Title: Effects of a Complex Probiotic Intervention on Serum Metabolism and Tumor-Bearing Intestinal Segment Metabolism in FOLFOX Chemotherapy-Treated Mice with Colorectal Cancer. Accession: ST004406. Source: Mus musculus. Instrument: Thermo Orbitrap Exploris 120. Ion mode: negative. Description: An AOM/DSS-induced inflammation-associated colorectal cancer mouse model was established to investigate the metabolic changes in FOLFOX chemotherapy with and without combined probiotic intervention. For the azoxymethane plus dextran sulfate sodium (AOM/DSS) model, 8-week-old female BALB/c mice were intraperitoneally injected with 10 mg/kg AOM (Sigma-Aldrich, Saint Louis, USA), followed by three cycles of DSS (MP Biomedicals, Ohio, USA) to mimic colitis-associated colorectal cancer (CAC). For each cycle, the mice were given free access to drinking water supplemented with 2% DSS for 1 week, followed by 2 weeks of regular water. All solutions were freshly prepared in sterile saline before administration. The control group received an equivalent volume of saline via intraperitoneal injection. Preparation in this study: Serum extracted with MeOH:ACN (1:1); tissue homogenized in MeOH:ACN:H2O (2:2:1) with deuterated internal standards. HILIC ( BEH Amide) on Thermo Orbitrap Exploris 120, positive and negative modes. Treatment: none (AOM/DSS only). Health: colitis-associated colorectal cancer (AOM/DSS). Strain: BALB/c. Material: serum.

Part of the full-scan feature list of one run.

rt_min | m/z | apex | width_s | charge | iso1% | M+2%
0.19 | 141.016 | 3.8e6 | 8 | - | - | -
0.20 | 489.276 | 3.9e6 | 2 | - | - | -
0.22 | 201.022 | 2.4e8 | 4 | 1 | 9 | 4
0.22 | 188.985 | 7.8e7 | 3 | 1 | 7 | -
0.22 | 117.020 | 6.8e7 | 3 | 1 | 6 | 1
0.22 | 479.318 | 6.7e7 | 3 | 1 | 31 | -
0.22 | 493.334 | 3.0e7 | 3 | 1 | 30 | -
0.22 | 931.612 | 3.0e7 | 2 | - | - | -
0.22 | 349.001 | 2.3e7 | 3 | 1 | 19 | -
0.22 | 265.147 | 1.3e7 | 3 | - | - | -
0.22 | 491.318 | 8.3e6 | 3 | - | - | -
0.22 | 335.058 | 6.5e6 | 2 | - | - | -
0.22 | 293.177 | 3.3e6 | 4 | - | - | -
0.22 | 335.022 | 2.5e6 | 3 | - | - | -
0.22 | 245.011 | 2.0e6 | 3 | - | - | -
0.23 | 465.303 | 1.5e9 | 3 | 1 | 30 | 3
0.23 | 172.991 | 9.2e8 | 3 | 1 | 7 | 4
0.23 | 187.006 | 2.0e8 | 3 | 1 | 8 | 5
0.23 | 321.042 | 1.4e8 | 3 | 1 | 17 | 4
0.23 | 477.302 | 3.6e7 | 3 | 1 | 30 | -
0.23 | 333.006 | 2.6e7 | 3 | - | - | -
0.23 | 259.082 | 1.6e7 | 3 | - | - | -
0.23 | 353.032 | 1.6e7 | 3 | 1 | 15 | -
0.23 | 463.287 | 1.4e7 | 3 | 1 | 28 | -
0.23 | 203.001 | 1.0e7 | 4 | - | - | -
0.23 | 363.017 | 8.4e6 | 3 | - | - | -
0.23 | 337.037 | 7.7e6 | 3 | 1 | 23 | -
0.23 | 173.990 | 5.2e6 | 3 | - | - | -
0.23 | 547.305 | 3.9e6 | 3 | - | - | -
0.23 | 245.048 | 3.7e6 | 3 | - | - | -
0.23 | 367.048 | 3.5e6 | 3 | - | - | -
0.23 | 505.333 | 2.7e6 | 3 | - | - | -
0.23 | 107.050 | 2.5e6 | 3 | - | - | -
0.24 | 311.167 | 9.9e7 | 3 | 1 | 19 | 3
0.24 | 325.183 | 8.4e7 | 3 | 1 | 19 | 4
0.24 | 339.198 | 5.9e7 | 3 | 1 | 22 | -
0.24 | 297.152 | 3.4e7 | 3 | 1 | 14 | -
0.24 | 253.017 | 2.6e6 | 4 | - | - | -
0.24 | 509.328 | 2.4e6 | 4 | 1 | 34 | -
0.25 | 212.001 | 2.4e9 | 3 | 1 | 8 | 4
0.25 | 462.966 | 9.6e6 | 4 | - | - | -
0.25 | 79.957 | 9.3e6 | 4 | - | - | -
0.25 | 188.002 | 8.3e6 | 4 | - | - | -
0.25 | 126.904 | 5.6e6 | 3 | - | - | -
0.25 | 79.955 | 5.3e6 | 3 | - | - | -
0.25 | 221.084 | 5.1e6 | 2 | - | - | -
0.25 | 132.045 | 4.3e6 | 3 | - | - | -
0.25 | 247.027 | 2.7e6 | 3 | - | - | -
0.25 | 248.005 | 2.6e6 | 3 | - | - | -
0.26 | 602.444 | 3.9e7 | 2 | 1 | 36 | -
0.26 | 217.017 | 2.0e7 | 3 | - | - | -
0.26 | 588.464 | 1.8e7 | 3 | - | - | -
0.26 | 677.533 | 1.8e7 | 3 | - | - | -
0.26 | 616.459 | 1.8e7 | 3 | 1 | 40 | -
0.26 | 223.027 | 1.6e7 | 3 | - | - | -
0.26 | 425.162 | 1.5e7 | 2 | - | - | -
0.26 | 239.059 | 1.5e7 | 3 | - | - | -
0.26 | 112.985 | 1.4e7 | 3 | - | - | -
0.26 | 165.040 | 9.6e6 | 3 | - | - | -
0.26 | 313.077 | 9.3e6 | 3 | - | - | -
0.26 | 498.099 | 8.9e6 | 3 | 1 | 23 | -
0.26 | 470.068 | 8.8e6 | 3 | - | - | -
0.26 | 627.518 | 8.6e6 | 3 | - | - | -
0.26 | 986.752 | 7.4e6 | 3 | 1 | 51 | -
0.26 | 1012.767 | 7.3e6 | 2 | 1 | 49 | -
0.26 | 588.429 | 7.0e6 | 2 | - | - | -
0.26 | 984.738 | 7.0e6 | 2 | 1 | 65 | -
0.26 | 560.433 | 6.5e6 | 2 | - | - | -
0.26 | 1010.753 | 4.8e6 | 2 | - | - | -
0.26 | 233.011 | 4.0e6 | 5 | - | - | -
0.26 | 227.996 | 2.7e6 | 5 | - | - | -
0.26 | 202.017 | 2.1e6 | 4 | - | - | -
0.27 | 653.299 | 3.3e7 | 3 | 1 | 35 | -
0.27 | 413.197 | 1.1e7 | 3 | - | - | -
0.27 | 279.994 | 8.4e6 | 3 | - | - | -
0.27 | 988.768 | 4.9e6 | 3 | 1 | 60 | -
0.27 | 141.016 | 4.7e6 | 3 | - | - | -
0.27 | 960.738 | 4.3e6 | 3 | - | - | -
0.27 | 1014.783 | 4.3e6 | 3 | - | - | -
0.27 | 257.138 | 3.0e6 | 3 | - | - | -
0.28 | 239.128 | 7.3e7 | 2 | - | - | -
0.28 | 195.138 | 5.5e7 | 2 | - | - | -
0.28 | 413.289 | 5.2e7 | 2 | - | - | -
0.30 | 429.194 | 2.2e7 | 3 | - | - | -
0.30 | 337.310 | 9.2e6 | 2 | - | - | -
0.31 | 281.247 | 2.5e9 | 7 | 1 | 19 | 2
0.31 | 327.232 | 9.2e8 | 3 | 1 | 23 | -
0.31 | 303.232 | 9.0e8 | 3 | 1 | 22 | 2
0.31 | 283.263 | 4.3e8 | 7 | 1 | 21 | 2
0.31 | 305.247 | 1.5e8 | 3 | 1 | 20 | 2
0.31 | 329.248 | 1.3e8 | 2 | 1 | 24 | -
0.31 | 563.502 | 9.1e7 | 2 | - | - | -
0.31 | 309.279 | 6.9e7 | 3 | 1 | 22 | 3
0.31 | 537.487 | 6.1e7 | 2 | 1 | 35 | -
0.31 | 307.263 | 5.9e7 | 7 | 1 | 26 | -
0.31 | 535.471 | 5.4e7 | 2 | 1 | 35 | -
0.31 | 562.490 | 5.3e7 | 2 | - | - | -
0.31 | 301.216 | 3.9e7 | 2 | 1 | 21 | -
0.31 | 565.518 | 2.7e7 | 2 | 1 | 40 | -
0.31 | 560.474 | 2.5e7 | 2 | - | - | -
0.31 | 585.486 | 2.1e7 | 3 | 1 | 43 | -
0.31 | 511.471 | 1.9e7 | 2 | - | - | -
0.31 | 279.252 | 1.9e7 | 7 | - | - | -
0.31 | 607.471 | 1.7e7 | 2 | 1 | 49 | -
0.31 | 279.212 | 1.7e7 | 7 | - | - | -
0.31 | 297.243 | 1.6e7 | 3 | - | - | -
0.31 | 279.216 | 1.5e7 | 7 | - | - | -
0.31 | 609.486 | 1.4e7 | 2 | - | - | -
0.31 | 587.502 | 1.4e7 | 2 | - | - | -
0.31 | 295.263 | 1.3e7 | 3 | 1 | 22 | -
0.31 | 311.295 | 1.1e7 | 7 | - | - | -
0.31 | 297.279 | 1.0e7 | 7 | 1 | 19 | -
0.31 | 589.518 | 9.9e6 | 2 | - | - | -
0.31 | 533.456 | 9.1e6 | 2 | - | - | -
0.31 | 591.533 | 6.2e6 | 2 | - | - | -
0.31 | 237.148 | 4.9e6 | 3 | - | - | -
0.31 | 746.511 | 4.3e6 | 2 | - | - | -
0.31 | 558.460 | 4.0e6 | 2 | - | - | -
0.31 | 268.235 | 3.7e6 | 2 | - | - | -
0.31 | 774.540 | 3.7e6 | 2 | - | - | -
0.31 | 70.312 | 3.4e6 | 2 | - | - | -
0.31 | 293.248 | 2.9e6 | 5 | - | - | -
0.31 | 138.027 | 2.4e6 | 3 | - | - | -
0.32 | 816.572 | 2.6e7 | 3 | 1 | 54 | -
0.32 | 844.603 | 1.6e7 | 3 | 1 | 43 | -
0.32 | 818.588 | 1.2e7 | 3 | - | - | -
0.32 | 840.572 | 1.1e7 | 3 | 1 | 50 | -
0.32 | 868.603 | 8.7e6 | 3 | 1 | 44 | -
0.32 | 864.572 | 5.8e6 | 3 | - | - | -
0.32 | 842.587 | 5.6e6 | 3 | - | - | -
0.33 | 819.548 | 7.6e6 | 2 | - | - | -
0.33 | 1040.819 | 4.2e6 | 5 | - | - | -
0.33 | 1060.790 | 2.3e6 | 5 | - | - | -
0.34 | 249.006 | 9.0e6 | 3 | - | - | -
0.34 | 1038.805 | 6.2e6 | 4 | 1 | 55 | -
0.34 | 427.268 | 5.7e6 | 6 | - | - | -
0.34 | 1064.820 | 5.2e6 | 5 | 1 | 52 | -
0.34 | 1066.835 | 4.0e6 | 3 | 1 | 60 | -
0.34 | 1062.805 | 3.8e6 | 4 | 1 | 68 | -
0.34 | 1036.791 | 3.3e6 | 4 | 1 | 84 | -
0.34 | 363.250 | 3.1e6 | 5 | - | - | -
0.34 | 361.235 | 2.8e6 | 5 | - | - | -
0.34 | 1088.819 | 2.7e6 | 3 | 1 | 54 | -
0.34 | 780.587 | 1.9e6 | 3 | - | - | -
0.35 | 377.235 | 1.1e7 | 5 | 1 | 26 | -
0.35 | 375.219 | 8.8e6 | 6 | 1 | 24 | -
0.35 | 429.284 | 5.8e6 | 3 | - | - | -
0.35 | 581.454 | 4.1e6 | 5 | - | - | -
0.36 | 254.981 | 4.3e7 | 3 | - | - | -
0.36 | 379.251 | 2.9e6 | 7 | - | - | -
0.36 | 605.454 | 2.8e6 | 4 | 1 | 52 | -
0.36 | 430.197 | 2.1e6 | 3 | - | - | -
0.37 | 564.506 | 2.5e7 | 4 | - | - | -
0.37 | 607.471 | 1.9e7 | 3 | 1 | 45 | -
0.37 | 583.470 | 1.4e7 | 4 | 1 | 45 | -
0.37 | 609.486 | 1.3e7 | 3 | 1 | 47 | -
0.37 | 585.486 | 1.2e7 | 3 | - | - | -
0.37 | 587.502 | 7.6e6 | 3 | 1 | 43 | -
0.37 | 589.517 | 5.3e6 | 3 | 1 | 49 | -
0.37 | 653.452 | 2.8e6 | 3 | - | - | -
0.37 | 673.445 | 2.8e6 | 3 | - | - | -
0.37 | 612.505 | 2.3e6 | 3 | - | - | -
0.38 | 279.232 | 2.5e9 | 7 | 1 | 20 | 2
0.38 | 327.232 | 7.3e8 | 3 | 1 | 24 | 2
0.38 | 277.216 | 1.2e8 | 3 | 1 | 19 | -
0.38 | 561.487 | 9.3e7 | 4 | - | - | -
0.38 | 559.471 | 5.9e7 | 3 | 1 | 45 | -
0.38 | 535.471 | 4.5e7 | 3 | 1 | 39 | -
0.38 | 655.470 | 3.5e7 | 2 | 1 | 56 | 24
0.38 | 427.178 | 2.9e7 | 3 | 1 | 21 | -
0.38 | 269.247 | 2.9e7 | 7 | 1 | 17 | -
0.38 | 344.152 | 2.3e7 | 3 | - | - | -
0.38 | 631.470 | 2.2e7 | 3 | 1 | 50 | 26
0.38 | 267.232 | 1.8e7 | 7 | - | - | -
0.38 | 330.137 | 7.9e6 | 2 | - | - | -
0.38 | 677.452 | 4.6e6 | 3 | 1 | 55 | -
0.38 | 629.452 | 4.2e6 | 3 | 1 | 37 | -
0.38 | 540.507 | 3.5e6 | 3 | - | - | -
0.38 | 399.183 | 3.3e6 | 2 | - | - | -
0.39 | 255.232 | 1.7e9 | 3 | 1 | 18 | 1
0.39 | 253.216 | 2.1e8 | 3 | 1 | 19 | 5
0.39 | 227.201 | 9.1e7 | 2 | 1 | 15 | -
0.39 | 511.471 | 3.2e7 | 3 | 1 | 34 | -
0.39 | 241.216 | 2.8e7 | 3 | 1 | 12 | -
0.39 | 171.056 | 2.0e7 | 2 | - | - | -
0.39 | 263.022 | 1.6e7 | 3 | - | - | -
0.39 | 225.185 | 1.3e7 | 2 | - | - | -
0.39 | 251.201 | 1.1e7 | 3 | - | - | -
0.39 | 533.455 | 1.0e7 | 3 | - | - | -
0.39 | 557.455 | 1.0e7 | 6 | 1 | 36 | -
0.39 | 249.185 | 9.5e6 | 3 | - | - | -
0.39 | 509.455 | 7.6e6 | 3 | - | - | -
0.39 | 351.220 | 6.4e6 | 5 | 1 | 34 | -
0.39 | 275.201 | 4.0e6 | 3 | - | - | -
0.39 | 173.071 | 3.4e6 | 3 | - | - | -
0.39 | 325.216 | 3.1e6 | 3 | - | - | -
0.39 | 239.200 | 2.7e6 | 5 | - | - | -
0.40 | 317.211 | 6.5e7 | 3 | 1 | 22 | -
0.40 | 345.242 | 2.0e7 | 2 | - | - | -
0.40 | 223.169 | 1.8e7 | 3 | - | - | -
0.40 | 197.154 | 8.1e6 | 4 | - | - | -
0.40 | 403.269 | 8.0e6 | 2 | - | - | -
0.42 | 319.227 | 9.6e8 | 3 | 1 | 22 | -
0.42 | 343.226 | 6.4e7 | 2 | 1 | 24 | -
0.42 | 297.242 | 5.5e7 | 2 | 1 | 19 | -
0.42 | 883.530 | 3.2e7 | 3 | 1 | 54 | 20
0.42 | 321.242 | 1.9e7 | 3 | - | - | -
0.42 | 183.138 | 6.0e6 | 2 | - | - | -
0.42 | 308.118 | 4.6e6 | 2 | - | - | -
0.42 | 272.230 | 3.7e6 | 3 | - | - | -
0.42 | 859.530 | 2.9e6 | 3 | - | - | -
0.43 | 157.123 | 8.2e7 | 3 | - | - | -
0.43 | 293.175 | 7.2e7 | 2 | - | - | -
0.43 | 299.258 | 3.5e7 | 3 | 1 | 20 | -
0.43 | 295.227 | 3.2e7 | 3 | 1 | 20 | -
0.43 | 236.104 | 1.7e7 | 2 | - | - | -
0.43 | 221.154 | 9.9e6 | 3 | - | - | -
0.43 | 269.211 | 8.4e6 | 3 | 1 | 13 | -
0.43 | 169.123 | 7.0e6 | 2 | - | - | -
0.43 | 195.138 | 4.7e6 | 2 | - | - | -
0.43 | 265.143 | 2.9e6 | 2 | - | - | -
0.43 | 265.180 | 2.4e6 | 4 | - | - | -
0.43 | 263.999 | 2.3e6 | 3 | - | - | -
0.43 | 359.221 | 2.0e6 | 2 | - | - | -
0.44 | 129.055 | 2.9e8 | 3 | - | - | -
0.44 | 241.180 | 3.0e7 | 3 | 1 | 16 | -
0.44 | 239.164 | 2.5e7 | 2 | 1 | 15 | -
0.44 | 335.221 | 1.5e7 | 3 | 1 | 21 | -
0.44 | 115.039 | 1.4e7 | 2 | - | - | -
0.44 | 158.201 | 1.0e7 | 2 | - | - | -
0.44 | 185.117 | 8.2e6 | 4 | - | - | -
0.44 | 143.107 | 7.9e6 | 3 | - | - | -
0.44 | 279.195 | 6.1e6 | 3 | - | - | -
0.44 | 267.195 | 5.2e6 | 4 | - | - | -
0.44 | 337.236 | 2.0e6 | 4 | - | - | -
0.44 | 279.159 | 1.9e6 | 3 | - | - | -
0.45 | 80.916 | 2.6e7 | 3 | - | - | -
0.45 | 431.209 | 1.9e7 | 3 | 1 | 24 | -
0.45 | 447.133 | 1.3e7 | 3 | 1 | 23 | -
0.45 | 187.133 | 4.6e6 | 3 | - | - | -
0.45 | 94.980 | 3.3e6 | 9 | - | - | -
0.45 | 243.195 | 3.1e6 | 3 | 1 | 14 | -
0.45 | 196.028 | 2.6e6 | 3 | - | - | -
0.45 | 331.190 | 2.4e6 | 3 | - | - | -
0.46 | 251.128 | 4.3e6 | 3 | 1 | 17 | -
0.46 | 443.173 | 3.3e6 | 4 | 1 | 23 | -
0.47 | 78.919 | 1.2e8 | 5 | - | - | -
0.47 | 213.149 | 5.0e6 | 3 | 1 | 11 | -
0.47 | 297.133 | 4.4e6 | 3 | 1 | 16 | -
0.47 | 182.824 | 3.3e6 | 3 | - | - | -
0.47 | 313.237 | 3.2e6 | 6 | - | - | -
0.48 | 80.917 | 1.1e8 | 3 | - | - | -
0.48 | 115.040 | 6.7e7 | 5 | 1 | 6 | 1
0.48 | 202.050 | 4.6e7 | 4 | 1 | 13 | -
0.48 | 129.092 | 2.1e6 | 3 | - | - | -
0.48 | 455.315 | 1.9e6 | 3 | 1 | 26 | -
0.50 | 253.143 | 4.5e6 | 5 | 1 | 14 | -
0.50 | 423.237 | 2.8e6 | 3 | 1 | 25 | -
0.50 | 207.102 | 2.6e6 | 3 | - | - | -
0.52 | 359.185 | 2.5e6 | 4 | 1 | 18 | -
0.53 | 141.016 | 3.7e6 | 9 | - | - | -
0.54 | 87.008 | 5.8e6 | 3 | - | - | -
0.54 | 906.660 | 3.1e6 | 3 | - | - | -
0.54 | 904.641 | 2.7e6 | 3 | 1 | 61 | -
0.55 | 115.076 | 4.7e6 | 3 | 1 | 7 | -
0.55 | 876.609 | 4.2e6 | 3 | 1 | 54 | -
0.55 | 149.060 | 3.3e6 | 8 | - | - | -
0.55 | 848.578 | 3.3e6 | 6 | - | - | -
0.55 | 878.627 | 3.1e6 | 2 | 1 | 55 | -
0.55 | 187.133 | 2.4e6 | 4 | - | - | -
0.55 | 912.571 | 2.3e6 | 3 | 1 | 58 | -
0.55 | 882.663 | 2.1e6 | 3 | 1 | 49 | -
0.55 | 880.643 | 2.0e6 | 3 | 1 | 61 | -
0.55 | 151.051 | 2.0e6 | 3 | - | - | -
0.56 | 892.603 | 5.0e7 | 3 | 1 | 52 | 25
0.56 | 890.588 | 2.2e7 | 3 | 1 | 56 | -
0.56 | 113.024 | 1.9e7 | 3 | - | - | -
0.56 | 802.572 | 1.7e7 | 3 | 1 | 53 | -
0.56 | 89.024 | 9.3e6 | 3 | - | - | -
0.56 | 824.577 | 5.9e6 | 3 | 1 | 51 | -
0.56 | 852.609 | 4.4e6 | 3 | 1 | 57 | -
0.56 | 888.572 | 3.5e6 | 3 | 1 | 53 | -
0.56 | 871.578 | 3.2e6 | 3 | 1 | 69 | 25
0.56 | 882.613 | 3.0e6 | 3 | 1 | 50 | 16
0.56 | 828.589 | 2.8e6 | 3 | 1 | 52 | -
0.56 | 850.594 | 2.2e6 | 3 | 1 | 59 | -
0.56 | 99.179 | 1.9e6 | 3 | - | - | -
0.57 | 868.604 | 1.1e8 | 3 | 1 | 51 | 19
0.57 | 864.572 | 8.2e7 | 3 | 1 | 53 | -
0.57 | 774.541 | 5.8e7 | 3 | 1 | 50 | -
0.57 | 866.587 | 4.4e7 | 3 | 1 | 46 | -
0.57 | 111.019 | 3.4e7 | 3 | 1 | 5 | -
0.57 | 778.571 | 2.5e7 | 4 | 1 | 47 | -
0.57 | 804.586 | 1.7e7 | 3 | 1 | 51 | -
0.57 | 772.525 | 1.2e7 | 3 | 1 | 44 | -
0.57 | 248.079 | 4.6e6 | 7 | 2 | 26 | -
0.57 | 96.512 | 4.5e6 | 3 | - | - | -
0.57 | 96.064 | 3.4e6 | 3 | - | - | -
0.57 | 878.585 | 2.5e6 | 4 | 1 | 56 | 29
0.57 | 830.599 | 2.4e6 | 3 | - | - | -
0.57 | 826.595 | 2.4e6 | 4 | 1 | 65 | -
0.57 | 86.060 | 2.3e6 | 3 | - | - | -
0.57 | 96.623 | 2.2e6 | 3 | - | - | -
0.57 | 832.619 | 2.1e6 | 3 | 1 | 54 | -
0.57 | 345.206 | 2.1e6 | 4 | 1 | 34 | -
0.57 | 867.549 | 2.0e6 | 3 | - | - | -
0.57 | 800.555 | 1.9e6 | 4 | 1 | 78 | -
0.58 | 840.572 | 1.1e8 | 3 | 1 | 53 | -
0.58 | 746.510 | 5.2e7 | 3 | 1 | 47 | -
0.58 | 750.541 | 4.2e7 | 3 | 1 | 49 | -
0.58 | 776.555 | 2.9e7 | 3 | 1 | 46 | -
0.58 | 93.397 | 4.8e6 | 3 | - | - | -
0.58 | 854.584 | 4.5e6 | 3 | 1 | 52 | 27
0.58 | 760.525 | 3.4e6 | 3 | 1 | 45 | -
0.58 | 843.549 | 3.3e6 | 3 | - | - | -
0.58 | 93.509 | 2.5e6 | 3 | - | - | -
0.58 | 928.587 | 2.4e6 | 3 | 1 | 51 | -
0.58 | 82.946 | 2.2e6 | 3 | - | - | -
0.58 | 577.481 | 2.0e6 | 6 | 1 | 38 | -
0.59 | 842.587 | 5.3e7 | 4 | 1 | 44 | -
0.59 | 722.510 | 3.6e7 | 3 | 1 | 45 | 23
0.59 | 748.524 | 2.3e7 | 5 | 1 | 43 | -
0.59 | 752.555 | 1.8e7 | 5 | 1 | 42 | -
0.59 | 780.587 | 1.7e7 | 6 | 1 | 50 | -
0.59 | 858.618 | 3.0e6 | 3 | 1 | 48 | 22
0.59 | 90.730 | 3.0e6 | 3 | - | - | -
0.59 | 847.579 | 3.0e6 | 5 | - | - | -
0.59 | 736.525 | 2.1e6 | 4 | 1 | 50 | -
0.59 | 790.532 | 1.9e6 | 4 | 1 | 41 | -
0.60 | 844.603 | 1.0e8 | 4 | 1 | 52 | 21
0.60 | 830.587 | 6.5e6 | 4 | 1 | 49 | -
0.60 | 93.845 | 4.2e6 | 4 | - | - | -
0.60 | 101.024 | 3.9e6 | 5 | - | - | -
0.60 | 241.082 | 3.5e6 | 3 | - | - | -
0.60 | 93.957 | 2.1e6 | 4 | - | - | -
0.60 | 900.557 | 2.0e6 | 5 | 1 | 55 | 28
0.61 | 816.573 | 2.5e8 | 5 | 1 | 50 | -
0.61 | 90.842 | 5.3e6 | 5 | - | - | -
0.61 | 90.955 | 3.0e6 | 5 | - | - | -
0.63 | 819.549 | 6.4e6 | 5 | 1 | 54 | -
0.63 | 814.557 | 3.9e6 | 4 | 1 | 48 | -
0.63 | 821.561 | 3.5e6 | 5 | 1 | 35 | 18
0.64 | 728.557 | 2.0e7 | 3 | 1 | 43 | -
0.64 | 726.541 | 1.4e7 | 5 | 1 | 47 | -
0.64 | 698.510 | 1.1e7 | 3 | 1 | 39 | -
0.64 | 756.588 | 1.1e7 | 4 | 1 | 47 | 27
0.64 | 700.525 | 1.0e7 | 3 | 1 | 44 | -
0.64 | 766.535 | 8.4e6 | 5 | 1 | 47 | 23
0.64 | 754.570 | 5.8e6 | 6 | 1 | 42 | -
0.64 | 738.504 | 4.5e6 | 4 | 1 | 53 | -
0.64 | 782.598 | 4.1e6 | 6 | 1 | 46 | -
0.64 | 762.504 | 4.1e6 | 5 | 1 | 57 | -
0.64 | 725.528 | 3.5e6 | 5 | - | - | -
0.64 | 802.560 | 3.1e6 | 3 | - | - | -
0.64 | 740.519 | 3.1e6 | 3 | 1 | 44 | -
0.64 | 117.070 | 2.8e6 | 5 | - | - | -
0.64 | 764.517 | 2.3e6 | 4 | - | - | -
0.65 | 792.573 | 1.7e7 | 5 | 1 | 44 | 10
0.65 | 742.536 | 9.5e6 | 3 | 1 | 45 | -
0.65 | 165.055 | 8.9e6 | 5 | 1 | 10 | -
0.65 | 730.571 | 7.0e6 | 3 | 1 | 39 | -
0.65 | 271.190 | 5.5e6 | 4 | 1 | 16 | -
0.65 | 333.206 | 5.1e6 | 3 | 1 | 21 | -
0.65 | 714.505 | 4.4e6 | 3 | 1 | 40 | -
0.65 | 171.102 | 4.1e6 | 3 | - | - | -
0.65 | 716.520 | 4.1e6 | 3 | 1 | 45 | -
0.65 | 808.618 | 3.7e6 | 7 | 1 | 53 | 27
0.65 | 883.530 | 3.5e6 | 9 | 1 | 50 | 25
0.65 | 744.550 | 3.5e6 | 3 | 1 | 50 | -
0.65 | 463.341 | 3.5e6 | 3 | 1 | 37 | -
0.65 | 329.174 | 3.1e6 | 3 | - | - | -
0.65 | 331.190 | 2.0e6 | 4 | - | - | -
0.65 | 226.144 | 2.0e6 | 5 | 1 | 21 | -
0.66 | 113.024 | 4.8e7 | 3 | 1 | 5 | 1
0.66 | 121.029 | 7.6e6 | 5 | 1 | 7 | -
0.66 | 94.980 | 2.2e6 | 8 | - | - | -
0.66 | 790.559 | 2.0e6 | 5 | 1 | 49 | -
0.67 | 87.008 | 2.5e7 | 7 | - | - | -
0.67 | 131.034 | 2.4e7 | 7 | 1 | 5 | -
0.67 | 89.024 | 1.8e7 | 9 | 1 | 3 | -
0.67 | 177.040 | 1.7e7 | 7 | 1 | 6 | 43
0.67 | 149.045 | 1.4e7 | 7 | 1 | 6 | 15
0.67 | 85.029 | 1.1e7 | 7 | 1 | 6 | -
0.67 | 71.014 | 8.3e6 | 7 | 1 | 4 | -
0.67 | 459.295 | 5.8e6 | 6 | 1 | 25 | -
0.67 | 457.279 | 5.0e6 | 5 | 1 | 25 | -
0.67 | 101.024 | 4.4e6 | 7 | - | - | -
0.67 | 117.019 | 4.3e6 | 7 | - | - | -
0.67 | 433.279 | 4.1e6 | 6 | 1 | 24 | -
0.67 | 934.596 | 3.9e6 | 4 | 1 | 52 | -
0.67 | 159.102 | 3.8e6 | 5 | - | - | -
0.67 | 237.061 | 3.2e6 | 8 | 1 | 9 | -
0.67 | 509.238 | 2.5e6 | 5 | 1 | 26 | -
0.67 | 898.576 | 2.3e6 | 5 | 1 | 57 | -
0.67 | 511.253 | 2.1e6 | 5 | - | - | -
0.68 | 227.066 | 1.3e7 | 3 | 1 | 9 | -
0.68 | 213.016 | 5.4e6 | 11 | 1 | 6 | 36
0.68 | 355.087 | 5.0e6 | 5 | 1 | 13 | 16
0.68 | 287.087 | 4.3e6 | 3 | 1 | 10 | -
0.68 | 498.288 | 4.1e6 | 11 | 1 | 36 | 10
